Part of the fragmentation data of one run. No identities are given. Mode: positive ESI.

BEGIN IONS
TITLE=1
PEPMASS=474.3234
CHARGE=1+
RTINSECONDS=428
418.1649 100
417.2141 16
362.1244 15
361.1813 6
END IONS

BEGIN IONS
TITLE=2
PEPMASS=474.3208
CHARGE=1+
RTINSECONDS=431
418.1398 100
417.1921 19
362.1429 13
361.0944 5
END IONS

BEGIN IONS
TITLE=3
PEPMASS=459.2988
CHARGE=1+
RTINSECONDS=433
174.9405 100
401.1712 42
403.1668 20
116.9905 10
133.9653 10
158.0010 7
417.4291 5
172.9395 5
191.0049 5
390.8019 4
329.2313 3
373.9907 3
440.9210 2
176.9983 2
174.0978 2
441.5426 2
131.9717 2
423.2373 2
114.9233 2
347.1359 1
309.1017 1
398.0377 1
END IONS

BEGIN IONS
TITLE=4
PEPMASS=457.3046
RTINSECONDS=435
172.9192 100
399.2307 35
114.8386 16
131.8681 14
156.0082 11
438.8847 3
388.9161 2
439.4486 2
189.0079 1
243.9198 1
END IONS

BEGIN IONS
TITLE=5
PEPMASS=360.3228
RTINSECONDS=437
341.9800 100
254.3115 28
343.1558 25
305.1508 24
292.8949 23
302.1821 17
291.8023 16
210.2285 15
315.9159 14
299.1311 12
351.3106 11
215.2193 10
275.0460 9
320.0524 9
261.2727 5
249.0909 4
258.0000 3
323.9091 3
263.1818 3
300.9091 3
274.0909 3
END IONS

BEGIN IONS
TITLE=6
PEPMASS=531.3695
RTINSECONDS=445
513.3370 100
462.7897 65
484.8752 39
237.2357 29
508.8059 27
490.2168 24
467.8208 23
475.2809 21
486.2671 20
519.8666 12
271.2264 11
459.0000 7
340.3636 7
480.5455 6
339.0000 6
363.2727 5
488.0000 5
405.0909 5
END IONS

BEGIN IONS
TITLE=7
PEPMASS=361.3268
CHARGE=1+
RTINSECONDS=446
305.1658 100
292.9983 38
342.8575 35
254.0709 13
315.1712 9
203.1360 7
259.1432 6
119.1435 6
303.2329 5
315.7650 5
276.7704 5
289.3261 5
131.1387 4
283.2727 3
344.0000 3
346.3636 3
148.0909 3
217.0909 3
248.9091 2
293.9091 2
END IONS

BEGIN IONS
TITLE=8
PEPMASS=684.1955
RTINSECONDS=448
429.0127 100
667.2972 40
341.0379 34
355.0056 13
596.3346 9
267.0904 8
666.3360 8
594.2630 3
221.0845 3
599.3780 3
502.9947 2
371.1423 2
384.9503 2
295.2376 2
280.8605 2
538.2332 2
444.7739 2
612.5024 2
535.5906 1
640.4065 1
665.5838 1
489.0443 1
END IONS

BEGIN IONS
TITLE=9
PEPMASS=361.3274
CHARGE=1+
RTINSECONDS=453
342.8442 100
292.8577 65
305.1813 51
302.9050 38
333.0848 25
315.0775 23
294.0019 21
259.2657 18
189.0040 17
252.9658 13
185.1337 12
351.9661 12
156.8514 12
203.1348 11
278.9611 11
301.2240 10
248.9679 10
277.0435 9
325.1818 6
161.1818 5
344.3636 5
334.1818 5
END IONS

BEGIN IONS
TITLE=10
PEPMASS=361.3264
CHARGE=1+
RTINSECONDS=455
343.0827 100
293.0352 47
305.2148 19
300.8650 18
318.0927 14
291.2378 10
175.1479 9
88.9559 6
134.0469 6
302.8182 3
245.9091 3
171.1818 3
274.1818 3
245.1818 3
133.0000 3
240.0000 3
269.1818 3
200.9091 3
END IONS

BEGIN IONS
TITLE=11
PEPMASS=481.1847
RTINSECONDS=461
463.2447 100
412.9493 35
446.0420 31
435.1391 27
464.1870 26
344.8244 25
421.1395 23
395.6815 19
238.0576 15
381.1402 13
444.8667 12
254.3154 11
365.2727 7
325.0909 6
355.2727 6
437.0000 6
445.4546 5
268.0909 5
315.2727 5
391.7273 5
END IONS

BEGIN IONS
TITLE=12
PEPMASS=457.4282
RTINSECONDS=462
173.0482 100
438.7451 30
439.4434 23
388.9147 20
372.0302 19
411.1078 17
338.9333 15
156.0895 13
367.1832 12
397.0833 11
321.0009 10
340.9049 8
419.1761 8
414.2234 8
114.9548 7
373.1386 6
399.2310 5
413.2240 5
395.4546 2
415.4546 2
400.0000 2
429.1818 2
END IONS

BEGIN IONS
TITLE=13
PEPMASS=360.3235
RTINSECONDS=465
342.1009 100
292.8944 55
292.0032 52
200.0962 19
323.8114 18
344.2651 14
345.3290 13
315.8634 10
198.2318 9
279.0909 7
341.2727 6
343.1818 5
220.0909 4
END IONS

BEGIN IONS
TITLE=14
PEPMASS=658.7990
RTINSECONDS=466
641.3617 100
640.3302 21
599.3245 19
595.4173 12
591.0499 8
612.6587 8
456.3173 6
586.0000 4
613.2728 3
447.0909 3
574.2728 3
508.5455 2
END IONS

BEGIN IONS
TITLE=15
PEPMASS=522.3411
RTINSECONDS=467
504.4308 100
434.4004 43
453.8277 28
477.0480 20
476.1360 17
223.9653 14
414.9477 12
464.8661 11
416.4546 7
461.2727 6
297.8182 5
420.0909 5
502.0909 5
252.9091 4
END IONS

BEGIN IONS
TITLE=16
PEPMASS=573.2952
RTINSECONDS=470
555.2429 100
515.2262 25
513.2556 22
526.5707 20
436.8623 20
359.9949 16
419.8615 14
556.2819 14
221.0401 10
527.2271 9
528.0430 9
516.2194 9
505.4038 9
491.1372 8
494.1397 8
325.1818 5
242.7273 4
359.1818 4
504.8182 4
423.0000 3
END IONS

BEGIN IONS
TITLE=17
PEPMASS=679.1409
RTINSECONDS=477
661.1389 100
594.1513 37
635.8677 11
596.8571 11
452.3101 9
437.3208 9
618.8527 9
524.5872 9
243.0466 8
634.9314 8
349.4075 8
385.9526 7
657.2728 5
399.2727 4
215.0909 4
293.1818 4
607.4546 4
475.1818 4
526.7273 4
282.9091 3
END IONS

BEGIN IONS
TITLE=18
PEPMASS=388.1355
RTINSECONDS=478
370.1678 100
258.0788 58
276.2859 28
344.1941 19
320.0284 13
315.7789 12
370.8631 8
104.9540 8
341.8615 8
281.2263 8
302.9476 8
287.0909 4
265.2727 3
END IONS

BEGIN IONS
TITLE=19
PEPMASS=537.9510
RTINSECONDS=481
520.9027 100
519.5733 90
520.0915 59
504.8173 22
503.8481 20
492.0094 20
283.1776 13
369.0876 11
282.1950 11
342.2359 8
280.8674 8
518.8672 8
505.4125 7
493.3135 7
323.1401 7
507.7811 6
285.9561 6
461.4019 6
477.5027 6
502.0909 3
254.1818 3
528.3636 3
END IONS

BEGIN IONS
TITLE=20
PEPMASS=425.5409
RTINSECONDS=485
407.3037 100
408.2624 46
358.0953 18
357.0567 18
379.9835 15
367.8187 15
363.7284 13
298.9149 13
378.9919 12
384.1785 12
370.2718 12
277.0009 11
183.1814 10
297.2231 8
404.4026 8
381.0452 7
369.4164 7
366.8578 6
389.4052 6
158.9602 6
202.9515 6
307.1818 4
END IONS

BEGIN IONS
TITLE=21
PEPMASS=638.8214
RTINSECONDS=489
453.4286 100
620.7590 50
184.1651 39
438.1096 36
621.4731 25
425.2661 21
578.5723 21
185.0527 18
371.2864 13
283.2196 8
595.2266 8
603.0445 7
554.1482 7
582.4108 7
373.2242 7
255.1449 6
608.4141 6
552.1406 6
571.0448 5
369.3636 3
311.3636 3
526.1818 3
END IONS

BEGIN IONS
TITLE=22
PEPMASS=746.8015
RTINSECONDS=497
728.9875 100
701.3798 37
729.4878 32
723.2866 28
703.6397 21
605.9534 15
718.3091 13
712.5034 13
648.4943 11
370.0479 10
688.3203 10
469.3636 7
436.4546 6
713.0909 5
730.0909 5
END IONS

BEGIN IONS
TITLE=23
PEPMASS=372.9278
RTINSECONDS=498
356.9921 100
304.8813 59
354.8305 52
320.3912 30
313.3197 23
187.1385 18
201.1298 17
244.1902 12
163.1836 12
283.1380 9
245.0457 8
236.8624 8
311.1367 8
354.1430 7
270.3246 7
191.1400 7
227.0516 6
302.2238 6
314.2285 5
225.2727 4
108.0909 3
345.1818 3
END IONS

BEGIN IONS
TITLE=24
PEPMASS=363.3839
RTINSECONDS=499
345.2982 100
307.1952 75
226.9664 66
195.0333 63
345.9852 34
294.7897 31
317.0394 28
133.0398 27
293.3165 27
257.2743 19
305.2617 17
322.0908 16
89.0942 14
321.1316 8
328.1364 8
249.0486 7
258.9091 5
296.0909 4
231.0000 4
319.1818 3
203.1818 3
317.9091 3
END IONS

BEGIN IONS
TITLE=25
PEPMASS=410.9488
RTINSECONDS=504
393.2271 100
369.0217 32
342.9189 27
344.2917 14
345.3242 11
360.3717 9
355.3121 8
341.3266 7
392.3170 7
374.8699 7
299.2323 6
394.4047 6
129.0497 5
254.7680 4
274.8625 4
319.1818 3
268.0000 3
367.4546 2
364.9091 2
336.2727 2
193.9091 2
149.1818 2
END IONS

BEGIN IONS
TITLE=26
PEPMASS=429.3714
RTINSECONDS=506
340.9424 100
164.9722 74
411.2388 20
205.0690 13
401.2590 12
163.1131 10
358.7834 10
219.1281 8
191.0836 6
173.0248 6
201.1215 3
289.0650 3
189.1076 3
371.1286 3
175.0908 3
261.1593 3
137.0589 3
149.0921 3
177.0647 3
203.0821 3
187.1596 2
342.0887 2
END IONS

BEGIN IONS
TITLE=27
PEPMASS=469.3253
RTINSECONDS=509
329.1776 100
451.0571 34
395.4459 27
422.9412 20
400.8142 18
451.8156 14
432.9182 11
409.3572 10
441.1894 9
452.3665 9
261.2279 8
411.7826 7
213.0003 7
425.1290 6
397.4025 6
139.1337 5
202.9561 5
425.7701 5
169.0368 5
341.2289 4
385.1407 4
159.0446 4
END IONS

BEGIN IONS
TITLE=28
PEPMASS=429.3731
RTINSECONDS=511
340.9717 100
164.9763 74
411.2116 17
401.2797 12
205.1241 12
162.9785 12
175.1283 7
219.1338 7
191.0789 5
173.0562 5
177.0537 5
342.0742 4
189.0452 4
149.0394 4
358.6991 4
201.2119 4
179.1067 4
371.3555 4
358.1137 3
233.1714 3
137.0363 3
289.2319 3
END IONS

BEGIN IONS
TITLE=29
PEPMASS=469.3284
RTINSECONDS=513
329.2360 100
450.9670 28
422.8640 25
452.3832 19
395.3905 18
427.7789 15
401.9025 10
423.8689 8
188.8180 7
400.8171 7
210.2273 5
419.3101 5
332.9549 5
146.0909 2
412.0000 2
213.1818 2
342.0000 2
END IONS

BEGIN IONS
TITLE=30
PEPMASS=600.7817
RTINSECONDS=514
314.3682 100
313.3004 70
582.9767 50
583.4841 47
541.2806 13
292.2846 13
569.0955 12
476.0443 9
472.8969 9
554.0437 9
532.8221 8
391.3164 8
326.4067 7
255.2152 7
493.4016 7
545.4094 7
269.8697 6
519.5110 6
516.6870 6
591.4963 6
536.7686 5
283.2295 5
END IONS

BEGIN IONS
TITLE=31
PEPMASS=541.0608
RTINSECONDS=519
523.0269 100
523.6525 68
495.3286 66
472.7438 25
524.4119 22
327.0937 9
428.6772 8
459.3139 7
320.2201 6
494.7635 6
410.5003 6
442.0542 6
505.5932 6
499.5916 5
407.2727 3
284.8182 3
311.3636 3
531.8182 3
340.1818 3
481.4546 2
456.2727 2
266.9091 2
END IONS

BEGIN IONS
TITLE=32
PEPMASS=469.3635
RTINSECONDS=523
329.2438 100
451.3115 73
452.2986 49
332.8502 16
422.7149 14
171.0439 12
384.0804 9
401.3890 8
357.2296 7
366.9594 7
261.3133 6
129.0443 5
281.8658 5
189.1381 5
132.8628 4
256.3196 4
123.0445 4
260.0909 3
407.2727 2
427.4546 2
366.1818 2
409.4546 2
END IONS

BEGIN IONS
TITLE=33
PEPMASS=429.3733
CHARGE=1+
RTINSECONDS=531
164.9794 100
340.9429 79
205.0585 23
411.2667 20
163.0153 18
401.3102 15
358.7843 9
219.0268 8
191.0598 8
175.1169 7
177.1031 7
233.0455 6
149.0372 6
137.0806 4
173.0521 4
201.1002 4
331.2311 4
247.1638 4
189.2022 3
373.2814 3
342.0410 3
203.1195 3
END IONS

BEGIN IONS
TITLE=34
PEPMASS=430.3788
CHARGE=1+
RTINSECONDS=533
164.9707 100
341.9765 55
205.1297 41
163.9755 37
166.0264 29
412.2572 21
311.2185 20
340.9534 18
402.4395 11
206.0629 11
163.1317 8
191.0571 7
136.0232 6
387.3922 6
177.0483 5
189.1714 4
343.0241 4
304.2717 4
149.0358 4
219.0646 4
372.2386 3
192.1086 3
END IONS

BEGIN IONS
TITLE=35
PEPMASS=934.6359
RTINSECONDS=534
748.9359 100
693.2300 32
804.7874 31
899.5504 29
861.1941 23
916.2259 17
527.4954 10
811.4059 9
803.7874 8
852.0000 5
609.3636 5
678.3636 4
891.0909 4
628.2728 4
787.4546 3
END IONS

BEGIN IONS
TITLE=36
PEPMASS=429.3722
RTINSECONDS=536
164.9759 100
340.9720 61
205.0745 20
411.2500 18
401.3166 15
163.0209 14
175.1165 9
191.1034 8
219.0448 7
201.1053 7
176.9962 6
148.9604 5
358.6568 5
233.1216 4
189.1368 4
137.0641 4
179.0118 3
261.0869 3
215.0016 3
289.2401 3
173.1027 3
373.2816 3
END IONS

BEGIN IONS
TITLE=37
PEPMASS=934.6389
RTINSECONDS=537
748.8572 100
804.7778 58
731.3341 28
692.9355 26
861.1175 19
787.3225 12
899.4924 11
637.0137 9
860.5892 6
843.5963 5
606.0462 4
749.6364 2
764.1818 2
887.9091 2
END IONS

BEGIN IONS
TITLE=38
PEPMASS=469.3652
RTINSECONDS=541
329.1284 100
451.2745 31
452.4471 18
422.8581 12
400.9121 12
464.7502 11
451.8603 10
374.1985 7
409.4685 7
426.9423 6
395.4159 5
401.8447 4
267.1343 3
425.5059 3
433.4139 3
286.3220 3
332.9091 2
342.9091 1
432.7273 1
437.3636 1
383.0000 1
391.1818 1
END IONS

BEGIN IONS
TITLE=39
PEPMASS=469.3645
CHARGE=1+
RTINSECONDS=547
329.1475 100
450.8952 31
452.2647 30
451.4604 22
400.9163 10
425.0944 8
408.9888 7
384.9566 5
171.0883 5
203.0846 5
401.9564 3
437.0363 3
299.0421 3
359.2273 3
395.8542 3
408.3174 3
448.7749 2
156.9562 2
424.0909 1
427.0000 1
342.0000 1
433.0000 1
END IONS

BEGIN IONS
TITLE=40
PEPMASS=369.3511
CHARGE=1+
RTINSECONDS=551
243.1537 100
160.9980 61
147.0002 58
233.2073 46
189.0490 44
259.2777 43
257.1770 42
287.2237 40
134.9880 39
215.0942 39
203.1849 37
273.3184 33
175.1659 33
149.0912 29
229.1898 26
281.1298 25
327.0508 23
219.1336 19
247.2459 18
217.2399 18
163.1501 16
299.2493 16
END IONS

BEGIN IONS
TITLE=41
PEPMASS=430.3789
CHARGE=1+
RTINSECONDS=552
165.0197 100
341.9495 44
205.0390 41
163.9590 39
165.9871 33
402.3099 17
341.0453 17
412.3630 17
311.3145 16
163.0270 14
206.1389 12
191.1420 8
387.4070 7
219.0909 6
175.1664 5
401.2589 4
177.0625 4
121.0088 4
136.0151 3
343.0000 3
192.1841 3
188.1787 3
END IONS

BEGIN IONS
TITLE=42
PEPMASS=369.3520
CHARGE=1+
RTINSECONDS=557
243.1357 100
161.0219 76
135.0702 58
147.0711 57
233.1282 54
257.1140 52
287.2726 51
203.1700 48
189.0788 44
259.1311 43
215.0969 42
273.2679 40
149.0167 40
175.1850 39
229.1898 37
327.0015 30
219.1710 28
247.1516 24
163.1144 24
281.0961 22
201.1205 21
217.2035 21
END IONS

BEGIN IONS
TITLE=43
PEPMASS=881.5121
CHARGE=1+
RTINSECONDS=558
696.3512 100
282.9890 24
621.5342 20
695.3274 14
794.4374 7
793.3511 7
863.4252 5
858.5275 3
597.4400 2
552.2731 2
775.3596 2
802.7774 1
746.5020 1
463.0423 1
367.3243 1
639.4995 1
782.5992 1
774.5803 1
553.1389 1
END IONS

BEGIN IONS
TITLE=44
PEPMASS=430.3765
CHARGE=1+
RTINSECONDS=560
165.0036 100
341.9588 50
205.0558 43
163.9719 43
166.0677 33
311.3821 20
340.9604 19
412.3649 14
163.1248 10
402.3812 9
206.1191 8
136.1156 5
219.0313 5
137.0895 5
387.2968 5
342.8977 5
177.1140 4
149.0668 4
359.8997 4
121.1069 4
220.1501 4
175.1905 3
END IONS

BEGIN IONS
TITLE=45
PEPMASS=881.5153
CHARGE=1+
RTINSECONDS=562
696.4727 100
621.4830 25
695.3422 22
283.0846 19
794.5683 7
783.5771 4
793.5496 4
731.0043 3
863.3323 3
599.3635 3
661.0120 3
714.6516 2
576.5876 1
313.3136 1
641.9664 1
796.3171 1
813.5932 1
553.3183 1
487.3198 1
END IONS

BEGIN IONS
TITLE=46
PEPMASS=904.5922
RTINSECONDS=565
599.3888 100
817.4939 82
286.9981 53
886.6061 50
719.5366 27
809.4531 25
604.4106 23
818.7734 23
605.0927 21
791.0521 20
603.4112 15
753.4940 14
724.5915 13
841.3181 11
868.8182 7
896.0000 6
265.0909 5
END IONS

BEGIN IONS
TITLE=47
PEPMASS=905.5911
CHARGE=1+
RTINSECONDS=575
645.4810 100
282.9937 48
715.5594 35
847.6766 26
287.1154 23
604.5466 23
600.5521 21
720.6264 18
605.6420 17
623.3259 15
875.1443 15
887.2205 14
842.5844 12
648.6850 9
641.4096 9
764.4546 7
625.7273 6
629.0909 4
END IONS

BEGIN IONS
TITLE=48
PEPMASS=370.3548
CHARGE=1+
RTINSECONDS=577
243.2148 100
244.1161 89
161.0451 75
135.0891 69
146.9976 62
189.1887 52
257.1494 52
229.1303 47
175.1030 45
215.1780 44
203.1123 43
233.1959 40
148.0172 38
287.2925 38
258.1942 38
149.0416 37
259.2686 37
234.2224 36
260.2299 35
274.2444 35
288.2905 32
273.2857 32
END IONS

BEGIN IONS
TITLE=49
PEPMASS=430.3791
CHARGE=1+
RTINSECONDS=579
165.0058 100
341.9128 50
205.1458 45
164.0970 44
166.0830 34
412.3389 24
311.3766 23
341.0194 17
402.4151 15
206.0502 10
387.3506 10
219.1359 8
342.9850 7
163.0873 6
220.2006 5
191.0993 5
175.1173 5
149.1634 4
136.1097 4
177.1891 4
176.1143 4
192.2297 4
END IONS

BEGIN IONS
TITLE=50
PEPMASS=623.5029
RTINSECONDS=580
313.3357 100
337.1351 49
183.0891 17
211.1866 17
181.0994 17
293.2747 16
157.1182 16
605.0737 14
187.0503 13
239.1832 13
171.1782 13
556.3143 12
535.1275 12
567.2897 11
367.2318 11
549.5022 10
201.0315 9
569.9595 9
197.1737 9
199.1539 9
606.1718 8
213.0934 8
END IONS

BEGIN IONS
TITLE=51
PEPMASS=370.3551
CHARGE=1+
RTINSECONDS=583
243.1468 100
161.0308 72
244.1561 68
135.0310 64
257.1068 53
203.1569 53
259.1652 52
288.1907 52
147.0583 50
260.1786 50
175.1186 48
233.1410 47
287.1859 46
215.2074 44
258.1405 44
148.9597 42
162.0894 42
273.2787 41
234.2237 38
229.2386 38
189.1710 35
216.1288 30
END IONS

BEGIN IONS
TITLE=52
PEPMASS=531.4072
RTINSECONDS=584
345.2070 100
513.0309 73
273.1959 59
291.0611 22
484.8635 7
185.0955 5
470.9816 4
125.1391 4
470.0436 3
240.8611 2
514.3182 2
475.3195 2
504.3087 2
508.8582 2
385.3151 2
489.1319 2
350.9596 2
515.4054 2
END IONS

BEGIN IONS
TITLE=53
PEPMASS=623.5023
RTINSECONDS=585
313.2983 100
337.3121 70
171.0608 20
154.9579 17
164.9550 16
555.3873 15
239.2792 15
185.1217 13
157.0565 12
606.4254 11
605.5480 11
221.1705 10
591.4557 10
237.1587 10
187.2093 9
213.1187 9
193.0963 9
197.0784 8
143.1884 7
227.0721 7
178.0998 6
206.9913 6
END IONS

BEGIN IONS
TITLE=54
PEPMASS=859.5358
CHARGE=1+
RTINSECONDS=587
674.6313 100
816.7004 56
772.2599 42
599.4511 40
790.7173 29
509.2762 23
760.2727 19
718.4582 17
447.6849 15
343.4001 14
572.8676 14
790.1301 14
652.5006 14
754.4947 12
673.3079 11
850.0554 11
283.1292 10
620.5056 10
814.7722 9
594.8637 8
761.4546 5
488.5455 5
END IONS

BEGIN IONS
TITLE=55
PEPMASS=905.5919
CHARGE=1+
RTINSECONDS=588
645.4401 100
283.0239 45
600.4262 40
887.4768 27
287.0821 15
818.2307 10
858.5981 8
650.4169 8
881.6757 8
785.5829 8
313.3189 7
845.0255 7
653.8182 4
782.5455 3
886.5455 3
587.3636 3
END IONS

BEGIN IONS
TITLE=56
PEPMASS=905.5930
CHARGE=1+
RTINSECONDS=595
645.5130 100
287.0941 73
600.3890 73
283.0156 70
599.4847 33
603.7440 30
836.6226 24
837.6442 22
720.6849 13
869.4042 11
624.5797 10
433.0552 10
807.7667 9
623.4059 9
870.2728 5
785.2728 5
877.3636 5
786.9091 4
523.4545 4
867.2728 4
843.3636 4
604.9091 4
END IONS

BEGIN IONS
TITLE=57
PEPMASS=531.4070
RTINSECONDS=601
345.1126 100
273.1120 49
513.1400 44
291.0870 13
167.0864 6
462.8518 6
185.0744 5
264.2508 4
255.3176 2
327.0905 2
486.2772 2
347.0877 1
514.4237 1
515.5041 1
301.3211 1
125.1375 1
END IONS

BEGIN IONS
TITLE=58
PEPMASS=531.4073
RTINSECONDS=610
345.1515 100
273.0500 41
513.0779 39
291.0629 20
463.1702 5
185.1157 4
167.1848 3
522.5328 2
470.8224 2
168.8384 1
509.4603 1
123.0159 1
265.1424 1
END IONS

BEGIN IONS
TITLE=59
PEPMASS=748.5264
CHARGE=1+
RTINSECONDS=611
364.1993 100
385.3538 28
730.4467 17
266.2885 12
640.7846 1
729.5878 1
388.2694 1
END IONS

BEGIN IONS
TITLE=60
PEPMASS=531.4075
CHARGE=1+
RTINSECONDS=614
345.2352 100
273.0656 61
513.0671 42
290.9221 15
344.7330 12
166.9645 4
521.7722 3
469.6757 3
446.8623 3
185.1315 3
489.1496 3
486.2782 2
123.0921 2
168.9180 2
133.0029 2
462.8893 2
356.8974 1
265.1352 1
475.7655 1
END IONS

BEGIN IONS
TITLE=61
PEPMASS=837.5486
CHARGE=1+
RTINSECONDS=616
696.4080 100
652.4564 61
651.5010 12
695.3951 3
739.5435 2
END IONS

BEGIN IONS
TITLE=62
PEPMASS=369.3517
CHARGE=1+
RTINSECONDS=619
243.1677 100
161.0614 69
147.0287 65
257.1650 59
233.1158 57
135.0028 54
189.0679 52
259.1429 49
287.2906 48
215.1703 47
203.1821 45
273.1743 43
229.1172 43
149.0170 41
175.0358 33
217.2022 24
247.2997 22
219.0837 22
163.1006 21
327.1236 20
313.3354 17
285.1845 17
END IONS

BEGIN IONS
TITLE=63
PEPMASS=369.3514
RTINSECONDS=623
243.2219 100
147.0348 74
161.0341 63
233.1199 63
257.1053 62
135.0147 62
287.2364 59
175.1608 57
259.3047 57
189.0904 52
203.1624 49
215.1557 45
281.0053 39
273.2393 37
229.0962 35
149.0504 34
327.0534 31
217.1766 29
351.1656 25
108.9905 25
201.1693 23
219.1999 22
END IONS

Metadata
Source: Mus musculus
Mass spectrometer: LTQ-FT Thermo Scientific
Preparation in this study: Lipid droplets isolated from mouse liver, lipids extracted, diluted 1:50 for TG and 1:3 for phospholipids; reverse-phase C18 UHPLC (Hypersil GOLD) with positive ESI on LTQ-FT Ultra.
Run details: treatment: fed high-fat diet; material: hepatocyte lipid droplets; genotype: wild type; method: TG positive mode LC-MS, LTQ ion trap
Study: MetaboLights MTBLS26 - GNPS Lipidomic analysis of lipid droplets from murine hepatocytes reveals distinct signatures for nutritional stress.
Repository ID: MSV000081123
